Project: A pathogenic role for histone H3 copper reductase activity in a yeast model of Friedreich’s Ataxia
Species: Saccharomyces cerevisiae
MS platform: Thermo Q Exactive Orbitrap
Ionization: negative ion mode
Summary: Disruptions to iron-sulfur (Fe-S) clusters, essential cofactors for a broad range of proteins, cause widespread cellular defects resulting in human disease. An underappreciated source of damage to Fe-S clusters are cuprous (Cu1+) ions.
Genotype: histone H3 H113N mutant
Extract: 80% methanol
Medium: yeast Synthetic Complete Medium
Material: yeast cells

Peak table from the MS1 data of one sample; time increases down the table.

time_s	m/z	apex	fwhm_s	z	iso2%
121	158.081	4.7e5	65	-	-
121	208.015	3.6e5	19	-	-
121	332.182	2.4e5	15	-	-
121	468.184	2.3e5	12	-	-
121	265.119	2.2e5	28	-	-
121	341.183	2.2e5	19	-	-
121	210.080	1.1e5	191	-	-
121	509.264	1.1e5	15	-	-
121	371.193	1.1e5	22	-	-
121	422.106	8.5e4	34	-	-
121	310.130	8.4e4	22	-	-
121	182.936	5.8e4	127	-	-
124	111.044	4.4e5	15	-	-
124	301.130	2.5e5	25	1	-
124	124.039	1.3e5	115	-	-
124	190.083	8.0e4	56	-	-
124	310.098	7.9e4	15	-	-
124	128.018	6.9e4	83	-	-
124	116.958	6.4e4	82	-	-
124	233.154	6.3e4	126	-	-
124	308.057	5.9e4	31	-	-
124	294.040	5.6e4	25	-	-
124	463.186	4.6e4	19	-	-
127	103.039	8.2e5	16	-	-
127	237.091	3.2e5	158	-	-
127	137.060	2.6e5	12	-	-
127	146.024	1.6e5	34	-	-
127	250.037	6.2e4	38	-	-
127	99.027	4.8e4	22	-	-
130	112.990	1.3e6	19	-	-
130	112.992	1.2e6	16	-	-
130	202.028	9.1e5	19	1	-
130	112.991	8.4e5	16	-	-
130	399.099	8.3e5	22	1	-
130	112.977	8.0e5	22	-	-
130	209.081	6.2e5	28	-	-
130	179.011	3.3e5	16	-	-
130	199.006	3.3e5	22	-	-
130	167.057	3.0e5	155	-	-
130	135.044	2.4e5	34	-	-
130	174.055	1.6e5	13	-	-
130	241.996	1.5e5	19	-	-
130	158.060	1.3e5	28	-	-
130	151.039	1.2e5	22	-	-
130	222.017	1.2e5	13	-	-
130	454.317	5.3e4	28	-	-
130	215.047	5.3e4	37	-	-
130	72.008	5.1e4	79	-	-
130	166.077	4.3e4	73	-	-
133	267.146	1.6e6	34	1	-
133	229.119	1.3e6	22	1	-
133	171.011	2.7e5	22	-	-
133	206.022	2.0e5	13	-	-
133	91.021	1.6e5	19	-	-
133	282.104	1.5e5	22	-	-
133	204.123	1.4e5	25	-	-
133	180.033	1.1e5	19	-	-
133	187.060	8.9e4	34	-	-
133	377.142	7.8e4	34	-	-
133	112.960	7.4e4	28	-	-
133	206.046	6.2e4	38	-	-
133	256.028	5.1e4	25	-	-
133	371.266	5.1e4	52	-	-
133	292.130	4.6e4	16	-	-
133	317.170	3.6e4	16	-	-
137	112.952	1.4e6	22	-	-
137	113.015	8.9e5	19	-	-
137	137.023	5.0e5	22	-	-
137	165.055	3.3e5	31	-	-
137	145.050	2.9e5	19	-	-
137	241.073	2.2e5	22	-	-
137	127.000	1.7e5	25	-	-
137	274.039	1.1e5	34	-	-
137	162.055	9.9e4	31	-	-
137	215.009	5.5e4	109	-	-
137	244.964	4.7e4	67	-	-
137	478.234	4.5e4	22	-	-
140	101.060	4.7e5	47	-	-
140	133.032	3.5e5	10	-	-
140	296.082	3.5e5	22	-	-
140	189.076	2.5e5	13	-	-
140	177.996	1.7e5	41	-	-
140	234.040	1.6e5	28	-	-
140	339.088	1.4e5	25	-	-
140	159.029	1.2e5	38	-	-
140	206.012	9.3e4	41	-	-
140	97.039	6.1e4	121	-	-
140	164.034	4.5e4	13	-	-
143	113.023	2.3e5	47	-	-
143	102.018	7.1e4	127	-	-
143	278.016	6.6e4	46	-	-
143	442.132	4.1e4	34	-	-
143	148.060	4.0e4	31	-	-
143	473.225	3.7e4	12	-	-
143	426.286	3.6e4	13	-	-
146	161.081	2.3e5	47	-	-
146	148.039	1.1e5	16	-	-
146	554.386	1.0e5	51	-	-
146	432.144	9.8e4	25	-	-
146	273.072	9.5e4	22	-	-
146	304.078	7.9e4	19	-	-
146	167.060	7.7e4	16	-	-
146	105.018	7.5e4	34	-	-
146	181.991	5.4e4	12	-	-
146	493.168	5.0e4	19	-	-
146	473.134	4.0e4	19	-	-
146	149.069	3.9e4	19	-	-
149	265.113	6.1e5	41	1	-
149	241.083	6.0e5	28	1	-
149	271.057	3.4e5	24	-	-
149	243.062	1.6e5	21	-	-
149	448.140	1.1e5	24	-	-
149	320.073	5.5e4	19	-	-
149	130.930	4.5e4	22	-	-
149	255.247	3.9e4	28	-	-
149	432.108	3.4e4	19	-	-
149	155.045	3.3e4	28	-	-
152	257.078	1.5e6	28	1	-
152	125.034	1.4e6	28	1	19
152	71.013	5.3e5	21	-	-
152	430.183	4.3e5	21	1	-
152	446.178	3.7e5	25	1	-
152	133.086	3.6e5	21	-	-
152	460.157	2.6e5	21	1	-
152	245.078	9.1e4	28	-	-
152	300.084	8.1e4	21	-	-
152	112.022	5.8e4	21	-	-
152	135.944	4.9e4	63	-	-
152	309.084	4.8e4	31	-	-
152	182.971	4.6e4	24	-	-
152	334.053	4.3e4	31	-	-
152	166.061	3.8e4	45	-	-
155	193.053	4.1e5	50	-	-
155	380.230	1.9e5	15	-	-
155	526.355	1.2e5	46	1	-
155	468.143	1.2e5	21	-	-
155	188.110	9.9e4	40	-	-
155	316.120	8.5e4	18	-	-
155	202.991	7.8e4	12	-	-
155	180.029	7.3e4	21	-	-
155	117.035	6.5e4	18	-	-
155	190.061	4.6e4	25	-	-
155	400.183	4.2e4	24	-	-
155	72.992	4.0e4	12	-	-
158	121.039	5.4e5	24	-	-
158	171.029	2.3e5	34	-	-
158	210.074	1.4e5	78	-	-
158	394.172	7.6e4	21	-	-
158	214.072	5.3e4	18	-	-
158	182.991	4.9e4	33	-	-
158	183.040	4.5e4	24	-	-
162	379.154	3.0e5	31	1	-
162	158.924	2.6e5	12	-	-
162	135.065	1.9e5	27	-	-
162	209.104	4.8e4	46	-	-
162	131.089	3.5e4	31	-	-
164	102.055	1.1e6	24	1	-
164	100.039	3.9e5	27	-	-
164	360.147	2.2e5	30	-	-
164	357.214	1.4e5	18	-	-
164	369.214	1.3e5	15	-	-
164	316.187	1.3e5	18	-	-
164	126.001	8.5e4	28	-	-
164	391.172	8.2e4	27	-	-
164	95.024	6.3e4	112	-	-
164	294.154	5.3e4	21	-	-
164	332.146	3.9e4	30	-	-
164	152.034	3.6e4	27	-	-
164	141.018	3.4e4	34	-	-
168	231.044	1.6e6	62	1	-
168	133.991	1.3e6	15	-	-
168	215.139	1.2e6	15	1	-
168	185.056	7.8e5	62	1	-
168	381.124	7.5e5	18	1	-
168	135.970	1.2e5	12	-	-
168	323.091	8.9e4	15	-	-
168	149.027	8.3e4	40	-	-
168	298.177	7.9e4	30	-	-
168	359.150	5.9e4	21	-	-
168	295.123	5.9e4	46	-	-
168	190.062	5.7e4	28	-	-
168	226.108	4.5e4	18	-	-
168	159.085	4.3e4	37	-	-
168	152.071	3.8e4	51	-	-
171	117.054	5.7e5	36	-	-
171	197.056	5.2e5	65	1	-
171	297.066	4.6e5	24	1	-
171	142.956	4.0e5	24	-	-
171	344.035	3.7e5	24	2	-
171	420.144	3.5e5	30	1	-
171	172.040	3.1e5	30	-	-
171	514.672	2.8e5	18	2	-
171	188.058	1.9e5	18	-	-
171	313.435	1.9e5	27	3	-
171	332.057	1.1e5	18	-	-
171	144.953	1.1e5	21	-	-
171	177.022	1.1e5	27	-	-
171	511.642	9.6e4	30	2	-
171	425.240	8.5e4	18	-	-
171	312.237	8.5e4	27	-	-
